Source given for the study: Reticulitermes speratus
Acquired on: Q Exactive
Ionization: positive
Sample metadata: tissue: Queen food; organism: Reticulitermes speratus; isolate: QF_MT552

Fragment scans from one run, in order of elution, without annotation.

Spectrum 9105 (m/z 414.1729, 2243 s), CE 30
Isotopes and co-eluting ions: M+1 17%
mass/charge	RelativeIntensity
269.014	1000
251.004	644
226.967	327
311.062	192
210.972	150
287.027	102
316.350	93
136.991	89
109.102	89
332.714	87
123.117	85
60.970	68
51.896	61

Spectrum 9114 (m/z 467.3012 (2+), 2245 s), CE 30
mass/charge	RelativeIntensity
89.061	1000
133.086	775
177.112	289
87.045	141
102.068	141
91.594	135
80.056	105
124.081	91
73.029	90
155.099	70
366.998	67
134.089	64
575.856	57
186.658	56

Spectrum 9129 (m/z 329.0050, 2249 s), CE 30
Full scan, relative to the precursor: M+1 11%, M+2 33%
mass/charge	RelativeIntensity
98.985	1000
174.993	106
184.969	82
159.042	45
176.989	40
116.995	20
175.996	18
139.965	12
92.995	12

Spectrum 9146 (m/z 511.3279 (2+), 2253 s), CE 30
mass/charge	RelativeIntensity
133.086	1000
89.061	792
91.592	489
177.112	372
548.757	208
85.151	206
155.099	197
449.167	196
447.206	192
76.157	160

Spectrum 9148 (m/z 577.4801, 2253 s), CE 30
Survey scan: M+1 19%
mass/charge	RelativeIntensity
577.477	1000
350.380	469
322.740	456
148.883	399
125.060	363
61.061	341

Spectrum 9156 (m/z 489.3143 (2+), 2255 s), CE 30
mass/charge	RelativeIntensity
89.060	1000
133.086	710
177.112	266
91.591	208
87.045	161
221.139	105
124.081	104
80.055	101
102.068	91
73.029	79
131.071	76
199.627	72
155.099	71
94.689	69

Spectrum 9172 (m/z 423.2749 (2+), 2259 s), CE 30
mass/charge	RelativeIntensity
89.060	1000
133.086	731
251.047	455
91.590	303
127.112	286
91.596	267
177.113	215
149.024	188
221.140	172
322.747	149
379.120	147
76.937	142
106.871	137
94.831	132

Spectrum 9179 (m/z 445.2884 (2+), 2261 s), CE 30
mass/charge	RelativeIntensity
89.060	1000
133.086	651
203.128	324
91.592	233
177.113	224
359.027	156
102.068	117
73.065	106
80.056	79
111.117	76
87.045	71
812.463	68
379.545	67
221.138	66

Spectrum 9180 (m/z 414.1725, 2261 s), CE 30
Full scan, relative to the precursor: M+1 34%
mass/charge	RelativeIntensity
269.014	1000
251.003	392
226.968	224
311.061	119
287.025	118
210.972	91
244.978	83
109.102	79
252.006	70
270.017	69
113.848	56

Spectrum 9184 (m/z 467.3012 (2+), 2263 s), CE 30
mass/charge	RelativeIntensity
89.061	1000
133.086	782
177.113	268
91.590	179
91.596	126
87.045	117
221.140	107
124.081	101
73.029	89
80.055	88
102.068	80
918.023	62
155.099	62
367.002	61

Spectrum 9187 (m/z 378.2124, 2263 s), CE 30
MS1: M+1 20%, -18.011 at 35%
mass/charge	RelativeIntensity
296.934	1000
89.060	695
236.879	679
276.873	657
337.975	633
234.951	552
278.925	447
123.082	446
294.883	385
285.250	348
54.038	251

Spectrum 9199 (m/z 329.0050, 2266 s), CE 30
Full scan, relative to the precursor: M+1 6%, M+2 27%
mass/charge	RelativeIntensity
98.985	1000
174.993	80
184.970	68
159.042	50
116.995	24
176.989	23
227.016	19
264.987	16
180.201	15
97.065	13
95.086	12

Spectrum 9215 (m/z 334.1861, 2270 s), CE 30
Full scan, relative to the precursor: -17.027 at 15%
mass/charge	RelativeIntensity
97.065	1000
149.024	940
101.060	846
250.934	590
232.924	520
113.060	427
228.928	404
181.117	368
199.072	362
163.808	329
57.089	309
194.883	306
89.934	293

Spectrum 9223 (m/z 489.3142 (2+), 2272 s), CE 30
mass/charge	RelativeIntensity
89.060	1000
133.086	709
177.112	327
102.068	187
91.593	134
80.055	126
87.045	119
155.099	96
670.726	88
107.071	83
313.897	73
144.133	65
113.060	64
124.080	63

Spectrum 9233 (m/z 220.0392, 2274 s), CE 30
mass/charge	RelativeIntensity
205.158	1000
155.033	901
135.946	850
161.133	804
87.045	750
153.956	705
136.953	565
118.943	530
179.000	473
176.973	468
105.034	466
155.934	458
177.957	458
59.050	440

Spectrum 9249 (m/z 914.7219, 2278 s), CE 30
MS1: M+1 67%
mass/charge	RelativeIntensity
197.081	1000
714.909	364
807.280	335
462.171	326
109.102	321
661.088	307
524.107	281
297.079	260

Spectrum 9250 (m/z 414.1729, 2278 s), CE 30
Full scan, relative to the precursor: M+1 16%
mass/charge	RelativeIntensity
269.014	1000
251.004	437
270.016	186
311.061	178
226.968	163
210.973	93
186.937	77
355.071	67
67.000	56
268.985	48

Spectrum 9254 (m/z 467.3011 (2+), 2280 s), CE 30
mass/charge	RelativeIntensity
89.060	1000
133.086	821
177.112	261
102.068	179
91.591	151
124.081	113
73.029	98
80.055	72
87.045	67
97.065	61
134.089	60
73.065	58
104.986	57
182.116	53

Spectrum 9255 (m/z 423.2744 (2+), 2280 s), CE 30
mass/charge	RelativeIntensity
89.060	1000
133.086	678
91.594	486
251.048	358
149.024	298
177.113	265
391.886	198
123.081	193
102.068	190
200.210	174
285.029	172
400.441	169
401.506	160
271.244	154

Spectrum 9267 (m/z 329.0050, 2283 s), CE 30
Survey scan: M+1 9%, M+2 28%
mass/charge	RelativeIntensity
98.985	1000
174.992	111
184.969	68
159.042	49
176.990	47
227.016	24
169.085	16
123.117	15
188.018	14
155.107	13

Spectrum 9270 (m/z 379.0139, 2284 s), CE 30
mass/charge	RelativeIntensity
296.935	1000
251.047	956
133.086	919
89.060	684
276.874	654
99.044	646
236.880	615
278.924	569
254.889	462
234.954	453
290.927	396
97.065	390
322.953	386
248.878	374

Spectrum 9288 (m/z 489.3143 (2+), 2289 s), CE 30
mass/charge	RelativeIntensity
89.060	1000
133.086	776
177.112	246
102.068	210
124.081	147
87.045	130
73.029	107
91.593	107
221.138	76
155.099	62
80.055	60
237.184	59
146.095	58
318.658	55

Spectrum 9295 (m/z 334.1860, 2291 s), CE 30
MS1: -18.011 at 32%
mass/charge	RelativeIntensity
97.065	1000
149.024	898
115.076	895
113.060	830
125.096	640
123.081	625
101.060	619
272.069	486
277.347	450
112.120	440
289.361	406

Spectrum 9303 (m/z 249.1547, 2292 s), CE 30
mass/charge	RelativeIntensity
147.051	1000
105.004	666
165.061	417
59.050	213
189.098	193
86.993	147
148.051	147
123.014	119
101.061	109
161.097	85
127.112	81
166.063	70
207.109	59
129.040	45

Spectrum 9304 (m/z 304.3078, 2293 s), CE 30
mass/charge	RelativeIntensity
111.117	1000
69.071	261
112.121	86
199.170	76
71.050	23
70.074	14
55.055	13
200.173	12

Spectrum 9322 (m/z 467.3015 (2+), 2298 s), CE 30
mass/charge	RelativeIntensity
89.060	1000
133.086	873
177.113	352
87.045	156
91.596	153
73.029	137
91.590	134
102.068	105
124.081	98
113.060	85
80.055	84
155.100	75
134.089	75
507.955	70

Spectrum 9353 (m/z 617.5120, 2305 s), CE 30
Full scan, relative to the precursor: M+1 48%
mass/charge	RelativeIntensity
617.508	1000
492.276	599
318.001	555
69.057	534
73.911	511

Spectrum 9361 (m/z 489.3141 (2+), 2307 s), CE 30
mass/charge	RelativeIntensity
89.060	1000
133.086	788
177.112	327
91.594	200
102.068	185
87.045	125
124.081	97
131.071	94
340.796	89
221.139	80
73.029	79
73.065	67
375.049	66
244.365	65

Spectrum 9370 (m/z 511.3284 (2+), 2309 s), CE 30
mass/charge	RelativeIntensity
338.803	1000
428.798	429
320.792	248
383.801	198
356.814	194
380.850	120
89.061	114
410.786	104
446.809	75
300.824	69
365.791	66
470.845	59
424.803	56
91.590	53

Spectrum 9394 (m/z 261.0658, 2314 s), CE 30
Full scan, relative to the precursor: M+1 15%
mass/charge	RelativeIntensity
177.957	1000
159.969	893
141.959	758
153.956	464
135.946	458
179.000	333
217.988	206
202.016	205
158.974	186
185.985	185
136.954	172
220.004	167
118.943	150
160.990	144

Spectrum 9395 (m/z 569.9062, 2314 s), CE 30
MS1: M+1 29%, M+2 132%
mass/charge	RelativeIntensity
313.275	1000
422.805	828
95.086	694
71.086	659
314.276	561
305.110	516
57.071	500
387.240	498
108.087	472
151.075	449
97.066	434
121.903	424
90.980	395
92.068	392

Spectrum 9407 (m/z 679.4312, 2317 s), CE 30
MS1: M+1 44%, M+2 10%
mass/charge	RelativeIntensity
511.244	1000
512.246	794
455.180	473
456.182	236
495.264	195
513.246	179
399.121	136
554.999	95
117.098	83
510.072	80
88.944	69

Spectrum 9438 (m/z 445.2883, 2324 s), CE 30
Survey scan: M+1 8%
mass/charge	RelativeIntensity
89.061	1000
133.086	657
203.128	249
177.113	222
102.068	215
359.028	153
91.058	121
69.071	119
73.029	118
167.055	107
124.082	96
338.804	90
87.045	88
443.446	71

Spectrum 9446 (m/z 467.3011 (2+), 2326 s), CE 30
mass/charge	RelativeIntensity
89.061	1000
133.086	864
177.113	266
91.595	143
87.045	134
80.055	110
385.794	100
199.125	98
102.068	90
384.805	79
97.065	75
155.099	70
73.029	69
124.082	60

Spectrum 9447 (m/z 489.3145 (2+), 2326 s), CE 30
mass/charge	RelativeIntensity
89.061	1000
133.086	939
340.799	762
177.113	431
430.795	413
91.593	198
338.803	182
358.811	163
221.139	147
322.788	136
448.807	124
87.045	117
382.845	107
429.801	105

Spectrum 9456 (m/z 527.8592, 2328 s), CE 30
mass/charge	RelativeIntensity
91.594	1000
317.544	675
123.841	617
104.694	594
321.160	594
134.823	584
243.563	582
212.696	581
66.120	567
91.590	559
88.464	532
89.763	525
81.638	509
126.821	508

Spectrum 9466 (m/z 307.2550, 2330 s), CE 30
mass/charge	RelativeIntensity
111.117	1000
112.121	817
69.071	373
113.124	283
70.074	196
201.177	87
71.077	42
199.170	39
200.173	37
71.050	36
55.055	26
285.028	23
57.071	19
202.180	16

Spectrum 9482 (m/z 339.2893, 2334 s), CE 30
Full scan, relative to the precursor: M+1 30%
mass/charge	RelativeIntensity
339.288	1000
95.086	683
69.071	674
83.086	669
97.101	640
121.101	497
109.102	474
71.087	405
135.117	400
111.118	379
97.065	362
57.071	346
335.265	342
57.035	323

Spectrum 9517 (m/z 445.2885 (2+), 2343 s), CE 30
mass/charge	RelativeIntensity
89.061	1000
133.086	758
91.592	451
203.128	408
177.112	236
87.045	211
359.026	160
80.055	123
357.718	105
91.058	105
555.924	97
64.624	91
204.131	91
70.713	85

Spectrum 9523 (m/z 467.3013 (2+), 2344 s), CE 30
mass/charge	RelativeIntensity
89.061	1000
133.086	760
177.112	308
102.068	125
87.045	94
155.099	85
91.595	75
73.029	74
80.055	73
124.081	69
149.118	63
221.141	55
101.060	53
107.071	53

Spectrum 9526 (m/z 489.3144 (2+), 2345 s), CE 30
mass/charge	RelativeIntensity
89.061	1000
133.086	713
177.112	227
91.590	180
87.045	156
91.596	137
102.068	108
73.029	98
155.099	94
195.763	91
898.417	89
178.115	85
532.966	82
300.043	82

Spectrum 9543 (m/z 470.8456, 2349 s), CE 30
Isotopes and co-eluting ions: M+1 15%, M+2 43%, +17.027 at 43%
mass/charge	RelativeIntensity
91.591	1000
203.179	366
383.632	328
61.082	278
55.239	216

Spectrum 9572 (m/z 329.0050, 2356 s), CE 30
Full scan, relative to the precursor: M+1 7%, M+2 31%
mass/charge	RelativeIntensity
98.985	1000
174.992	83
184.970	44
176.989	40
159.042	38
116.995	24
264.987	14
90.948	13
151.148	12
111.044	12
57.071	11

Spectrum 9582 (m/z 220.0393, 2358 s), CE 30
mass/charge	RelativeIntensity
87.045	1000
205.159	835
161.096	750
136.954	722
59.050	688
177.957	658
118.943	608
155.032	602
179.001	602
159.117	598
69.071	590
153.956	576
89.060	542
135.946	530

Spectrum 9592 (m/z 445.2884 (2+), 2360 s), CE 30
mass/charge	RelativeIntensity
89.061	1000
133.086	746
203.128	374
359.030	268
91.594	240
177.113	203
155.100	168
124.081	153
102.068	134
91.058	121
80.055	103
69.070	98
73.029	80
87.045	76

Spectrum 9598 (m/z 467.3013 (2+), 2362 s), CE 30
mass/charge	RelativeIntensity
89.061	1000
133.086	828
177.113	306
87.045	190
73.029	128
102.068	127
155.099	118
221.139	115
80.055	104
91.594	98
124.081	80
199.126	72
90.064	72
107.071	70

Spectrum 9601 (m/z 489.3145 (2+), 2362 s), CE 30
mass/charge	RelativeIntensity
89.060	1000
133.086	700
177.113	317
91.593	194
340.801	114
837.065	108
978.767	106
97.065	105
555.648	103
179.126	98
328.335	89
224.832	89
96.513	88
73.065	86

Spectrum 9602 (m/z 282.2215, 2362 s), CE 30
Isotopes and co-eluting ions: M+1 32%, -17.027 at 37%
mass/charge	RelativeIntensity
282.222	1000
225.044	76
151.029	53
187.943	51
79.082	41
107.100	39
113.926	38

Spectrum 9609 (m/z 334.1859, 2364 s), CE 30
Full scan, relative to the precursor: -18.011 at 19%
mass/charge	RelativeIntensity
97.065	1000
109.065	774
149.023	746
101.060	734
113.060	701
89.060	613
69.071	591
99.045	530
233.983	458
115.076	455
123.081	444
106.031	421
67.891	400
71.050	392

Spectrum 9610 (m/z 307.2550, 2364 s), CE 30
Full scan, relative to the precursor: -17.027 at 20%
mass/charge	RelativeIntensity
111.117	1000
112.121	751
69.071	365
113.124	289
70.074	188
201.176	44
71.077	34
200.173	29
55.055	26
71.050	26
57.071	24
101.060	23
89.060	21
285.028	17

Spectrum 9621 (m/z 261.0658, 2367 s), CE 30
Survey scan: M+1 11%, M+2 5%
mass/charge	RelativeIntensity
177.957	1000
159.970	685
141.959	556
135.946	356
153.956	347
179.000	242
185.985	179
217.988	179
113.964	156
220.003	132
136.954	132
158.974	131
202.016	131
160.990	104

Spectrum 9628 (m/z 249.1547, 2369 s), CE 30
mass/charge	RelativeIntensity
147.051	1000
105.004	727
165.061	433
59.050	209
148.052	192
189.098	189
86.994	168
123.014	119
101.061	101
207.108	89
161.097	79
106.005	68
127.112	66
81.071	48

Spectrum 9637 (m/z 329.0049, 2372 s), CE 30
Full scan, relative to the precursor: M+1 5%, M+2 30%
mass/charge	RelativeIntensity
98.985	1000
174.993	83
184.969	74
159.042	50
116.995	30
176.990	30
175.994	18
149.133	18
307.846	16
227.017	16
143.971	15
129.829	13

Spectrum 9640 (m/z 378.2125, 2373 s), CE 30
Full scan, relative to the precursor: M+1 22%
mass/charge	RelativeIntensity
296.935	1000
337.974	908
236.878	687
254.890	634
295.927	625
89.060	612
133.087	502
278.924	494
336.892	439
99.044	394
276.875	394
336.852	366
294.887	343

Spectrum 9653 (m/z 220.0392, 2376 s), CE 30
mass/charge	RelativeIntensity
205.160	1000
87.045	790
177.957	711
155.032	708
89.060	675
118.943	661
135.945	597
101.060	562
115.076	551
201.164	499
71.049	480
59.050	458
179.000	457
155.934	447

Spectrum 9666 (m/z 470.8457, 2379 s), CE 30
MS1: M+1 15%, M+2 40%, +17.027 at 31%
mass/charge	RelativeIntensity
303.075	1000
328.259	990
203.097	980
161.072	893
118.151	855

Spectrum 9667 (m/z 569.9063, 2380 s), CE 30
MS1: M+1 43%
mass/charge	RelativeIntensity
422.803	1000
91.596	483
91.590	409
275.986	223
94.362	199
88.663	194
57.220	171
54.773	155

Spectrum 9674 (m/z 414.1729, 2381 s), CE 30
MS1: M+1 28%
mass/charge	RelativeIntensity
269.014	1000
251.003	659
226.968	216
311.060	214
287.025	213
270.016	191
210.971	124
389.014	99
252.003	95
69.071	89
63.991	81
111.876	72
79.101	65

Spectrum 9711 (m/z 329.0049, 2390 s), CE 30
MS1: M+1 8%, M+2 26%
mass/charge	RelativeIntensity
98.985	1000
174.992	83
184.970	71
159.042	43
116.995	29
176.989	25
91.055	16
169.087	14
160.917	13
165.130	12
130.852	12
88.121	12

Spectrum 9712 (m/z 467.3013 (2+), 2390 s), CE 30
mass/charge	RelativeIntensity
89.061	1000
133.086	715
91.593	398
177.113	228
87.045	142
73.029	123
131.070	98
124.081	97
155.100	91
80.055	77
102.069	70
90.064	69
323.399	61
433.597	61

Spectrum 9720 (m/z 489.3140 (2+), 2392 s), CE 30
mass/charge	RelativeIntensity
89.061	1000
133.087	939
177.112	367
91.594	354
340.801	186
87.045	177
73.029	173
80.055	139
430.800	136
91.589	129
272.493	119
718.289	117
399.424	116
883.220	114

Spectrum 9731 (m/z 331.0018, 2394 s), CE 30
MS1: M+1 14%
mass/charge	RelativeIntensity
98.985	1000
174.992	64
223.063	62
169.086	58
176.989	51
109.102	50
171.993	48
205.918	43
257.782	37
95.085	37
123.117	37
111.938	35
54.012	30

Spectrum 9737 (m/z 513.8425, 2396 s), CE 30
mass/charge	RelativeIntensity
319.767	1000
306.723	965
106.034	896
179.071	877
51.000	623

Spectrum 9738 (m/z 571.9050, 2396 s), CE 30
mass/charge	RelativeIntensity
406.788	1000
379.807	964
440.336	958
401.145	804
476.268	803
205.149	690
159.857	674

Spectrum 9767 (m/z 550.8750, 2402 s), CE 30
mass/charge	RelativeIntensity
422.805	1000
239.096	806
349.724	563
69.025	488
97.071	453
59.085	401
71.926	386

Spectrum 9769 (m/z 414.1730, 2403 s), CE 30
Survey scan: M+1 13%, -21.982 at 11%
mass/charge	RelativeIntensity
269.014	1000
251.003	576
226.967	265
311.060	214
270.016	198
210.973	187
266.997	75
69.071	71
109.102	70
219.933	63
65.036	57

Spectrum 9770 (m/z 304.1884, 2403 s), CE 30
mass/charge	RelativeIntensity
111.117	1000
69.071	266
112.121	84
199.170	72
71.050	22
70.074	15
200.173	12
55.055	10

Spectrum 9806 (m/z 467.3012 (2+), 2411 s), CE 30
mass/charge	RelativeIntensity
89.061	1000
133.086	942
177.112	438
87.045	177
91.594	176
102.068	149
73.029	119
155.100	110
221.140	91
124.081	84
131.071	65
80.055	62
144.452	58
415.475	56

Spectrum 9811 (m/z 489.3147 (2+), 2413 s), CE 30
mass/charge	RelativeIntensity
89.061	1000
133.086	747
177.113	265
91.590	242
102.068	183
87.045	173
91.596	145
641.890	93
207.103	88
199.126	83
610.009	81
639.305	81
526.465	76
218.330	75

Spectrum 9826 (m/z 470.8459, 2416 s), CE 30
mass/charge	RelativeIntensity
194.004	1000
388.712	783
101.029	660
70.089	618
60.009	573

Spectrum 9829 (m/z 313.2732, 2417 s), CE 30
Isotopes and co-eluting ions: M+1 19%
mass/charge	RelativeIntensity
91.055	1000
57.071	573
313.275	572
149.024	487
71.086	355
184.197	243
269.194	240
81.071	233
85.066	207
128.900	197
85.102	188
78.007	168

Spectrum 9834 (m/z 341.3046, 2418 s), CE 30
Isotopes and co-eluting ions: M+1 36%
mass/charge	RelativeIntensity
299.061	1000
341.304	953
57.071	824
223.065	765
97.102	632
186.020	574
141.986	568
91.861	549
74.896	515
55.906	512
57.034	507

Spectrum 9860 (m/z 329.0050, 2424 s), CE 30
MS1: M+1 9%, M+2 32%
mass/charge	RelativeIntensity
98.985	1000
174.992	104
184.969	77
159.042	43
176.989	33
116.995	24
170.057	16
196.043	15

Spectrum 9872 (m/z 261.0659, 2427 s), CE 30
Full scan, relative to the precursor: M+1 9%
mass/charge	RelativeIntensity
177.957	1000
159.970	730
141.959	596
135.946	426
153.956	371
179.000	263
185.985	188
217.988	183
220.004	176
158.975	166
202.016	162
136.954	151
113.964	139
118.943	126

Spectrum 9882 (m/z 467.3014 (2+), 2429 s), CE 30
mass/charge	RelativeIntensity
133.086	1000
89.061	983
177.112	343
80.055	129
87.045	126
91.590	124
91.596	99
102.068	95
155.099	86
164.105	82
124.081	81
199.126	72
73.029	71
149.118	71

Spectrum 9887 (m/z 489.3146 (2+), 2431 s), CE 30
mass/charge	RelativeIntensity
89.061	1000
133.086	842
91.594	367
177.113	238
87.045	138
73.029	113
80.055	96
175.096	83
259.309	72
99.045	69
122.141	69
313.505	69
118.454	67
422.159	67

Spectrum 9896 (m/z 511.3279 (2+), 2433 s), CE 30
mass/charge	RelativeIntensity
91.593	1000
89.061	943
133.086	743
177.112	459
87.045	263
870.492	253
312.020	251
338.802	251
822.388	249
472.568	229
999.680	227
770.904	206
221.138	195
224.427	184

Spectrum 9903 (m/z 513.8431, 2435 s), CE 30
mass/charge	RelativeIntensity
91.591	1000
497.604	256
331.265	220
157.796	210
455.626	209
95.541	197
106.615	185
94.431	172
51.840	171
55.299	168
55.852	164

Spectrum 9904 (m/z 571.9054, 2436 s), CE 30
mass/charge	RelativeIntensity
550.926	1000
503.419	853
305.083	844
131.122	828
264.204	802
357.192	792
127.163	726

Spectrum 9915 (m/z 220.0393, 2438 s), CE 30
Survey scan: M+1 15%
mass/charge	RelativeIntensity
205.160	1000
153.956	904
136.954	653
177.957	609
161.133	607
135.946	593
101.060	540
90.949	522
89.060	484
99.044	464
115.076	462
203.144	448
161.029	400
75.030	358

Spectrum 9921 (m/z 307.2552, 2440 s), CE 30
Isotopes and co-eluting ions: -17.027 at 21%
mass/charge	RelativeIntensity
111.117	1000
112.121	785
69.071	371
113.124	279
70.074	203
201.176	72
200.173	44
199.170	31
55.055	29
71.050	26
101.060	25
89.060	22
57.071	20
171.139	19

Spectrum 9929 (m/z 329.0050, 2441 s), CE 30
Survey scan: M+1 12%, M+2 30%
mass/charge	RelativeIntensity
98.985	1000
174.992	116
184.970	70
159.042	53
176.990	50
116.996	22
241.955	16
91.055	13
319.659	12
108.126	11
111.118	11

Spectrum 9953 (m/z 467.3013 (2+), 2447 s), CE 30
mass/charge	RelativeIntensity
89.061	1000
133.086	855
177.112	341
91.593	311
80.055	193
87.045	145
102.068	140
73.029	136
124.081	111
199.126	78
664.986	78
401.559	74
183.348	72
283.174	69

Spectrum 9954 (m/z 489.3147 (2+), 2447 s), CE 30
mass/charge	RelativeIntensity
89.061	1000
133.086	747
91.592	340
177.112	293
858.672	97
829.157	87
87.045	85
127.560	84
283.456	78
85.352	74

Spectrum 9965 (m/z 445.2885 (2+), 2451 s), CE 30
mass/charge	RelativeIntensity
89.061	1000
133.086	715
203.128	489
91.593	270
177.113	237
102.068	159
87.045	143
359.027	128
71.086	111
80.055	100
167.056	95
741.790	82
124.081	79
520.442	79

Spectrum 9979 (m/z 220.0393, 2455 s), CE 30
mass/charge	RelativeIntensity
205.159	1000
135.946	715
87.045	521
153.957	469
177.957	441
136.001	409
119.086	393
136.953	382
101.060	378
117.991	326
133.101	325
57.071	316
147.050	307
121.145	301

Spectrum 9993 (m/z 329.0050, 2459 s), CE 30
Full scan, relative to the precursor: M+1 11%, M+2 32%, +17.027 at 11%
mass/charge	RelativeIntensity
98.985	1000
174.993	81
184.969	67
176.989	36
159.042	36
116.996	24
109.102	16
321.790	15
277.076	12

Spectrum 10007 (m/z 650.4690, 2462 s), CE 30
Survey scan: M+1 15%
mass/charge	RelativeIntensity
650.469	1000
443.299	280
348.181	268
57.071	266
442.295	218
147.117	215
349.185	188
148.121	132
293.122	128
386.231	118
292.118	111
58.074	107
347.178	83
438.865	80

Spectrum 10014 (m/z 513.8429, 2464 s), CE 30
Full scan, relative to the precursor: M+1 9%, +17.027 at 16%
mass/charge	RelativeIntensity
340.798	1000
509.015	863
226.197	789
487.697	780
381.406	764
199.200	709
122.097	631
54.953	570

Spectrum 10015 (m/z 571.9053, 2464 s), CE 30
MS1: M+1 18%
mass/charge	RelativeIntensity
516.330	1000
192.199	937
88.968	932
190.092	848

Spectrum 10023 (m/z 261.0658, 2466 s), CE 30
mass/charge	RelativeIntensity
177.957	1000
159.970	583
141.959	510
135.946	368
153.956	345
179.000	246
217.988	169
158.975	146
220.004	139
185.985	133
136.954	130
202.016	128
160.990	114
113.964	114
